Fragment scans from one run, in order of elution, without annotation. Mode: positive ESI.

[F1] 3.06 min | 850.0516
strong (>30%): 808.001 850.045
medium (5-30%): 167.072 227.933 263.991 279.181 299.938 320.136 339.942 349.982 351.143 431.941 451.952 543.965 603.203 635.972 655.978 675.972 808.984 809.011
weak (<5%): 132.098 175.987

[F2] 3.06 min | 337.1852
strong (>30%): 337.188
medium (5-30%): 99.077 122.044 145.052 150.024 156.136 167.071 176.092 183.099 190.083 197.111 257.005 270.050 300.221 309.121 318.057 318.163 319.176 320.179 321.174 321.201 335.047

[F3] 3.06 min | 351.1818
strong (>30%): 351.183
medium (5-30%): 116.072 117.090 122.042 133.088 162.108 177.090 179.074 181.042 226.112 235.102 255.148 263.113 265.146 293.164 295.092 309.146 310.099 316.157 334.175 349.097 349.182

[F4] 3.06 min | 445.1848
strong (>30%): 445.187
medium (5-30%): 99.042 120.082 139.046 151.041 166.086 177.031 191.121 195.042 201.107 215.143 226.087 249.166 260.161 270.192 285.175 310.103 388.179 408.263 416.268 429.198 443.280

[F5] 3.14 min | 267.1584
strong (>30%): 209.117 249.115 267.156
medium (5-30%): 95.048 99.046 105.067 167.108 171.075 173.063 181.119 191.065 191.100 201.048 207.140 220.088 231.137 233.161 237.083 248.168 251.141
weak (<5%): 189.074 265.138

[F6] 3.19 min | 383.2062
strong (>30%): 89.062 133.086 167.073 177.116 199.095 381.193 381.221 383.206
medium (5-30%): 115.078 201.105 205.149 211.146 229.131 277.145 281.132 285.168 291.197 323.196 331.214 338.140 348.204 365.208

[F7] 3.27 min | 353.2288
strong (>30%): 353.226
medium (5-30%): 123.081 128.070 163.115 209.065 221.074 237.094 271.163 293.132 293.171 299.197 315.095 317.192 329.185 335.157 335.214 337.217 350.983 351.125 351.176 351.221
weak (<5%): 276.160

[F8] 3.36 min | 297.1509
strong (>30%): 140.154 257.246 295.163
medium (5-30%): 99.046 170.113 172.121 179.108 180.107 193.119 208.144 209.188 223.070 223.159 264.165 275.254 276.194 277.158 277.187 278.163 279.135 279.186 295.199

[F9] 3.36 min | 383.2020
strong (>30%): 381.228 383.204
medium (5-30%): 85.065 119.084 151.075 161.099 163.043 165.092 165.128 173.084 175.104 184.104 187.111 208.128 223.062 227.150 331.195 342.239 349.249 357.184 367.173 381.181

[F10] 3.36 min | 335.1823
strong (>30%): 335.179
medium (5-30%): 164.121 189.122 191.103 201.006 205.037 236.097 243.136 249.098 251.041 257.149 264.103 278.149 297.133 298.220 301.213 311.199 317.175 319.287
weak (<5%): 221.073 299.142 333.268

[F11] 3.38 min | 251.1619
strong (>30%): 99.045 101.057 119.085 157.102 171.081 209.106 217.162 236.170

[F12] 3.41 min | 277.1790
strong (>30%): 166.090 232.171
medium (5-30%): 99.078 105.034 116.058 125.088 147.077 147.127 199.115 200.125 216.086 219.079 223.159 225.085 233.127 233.171 237.088 241.138 243.208 248.070 259.114 260.144

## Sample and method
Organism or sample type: Homo sapiens
Acquired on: maXis
Preparation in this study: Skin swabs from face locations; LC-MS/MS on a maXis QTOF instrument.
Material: facial skin swab
Treatment: Colgate facial cleanser
Time: day 1, 24 hours after first use
Dataset: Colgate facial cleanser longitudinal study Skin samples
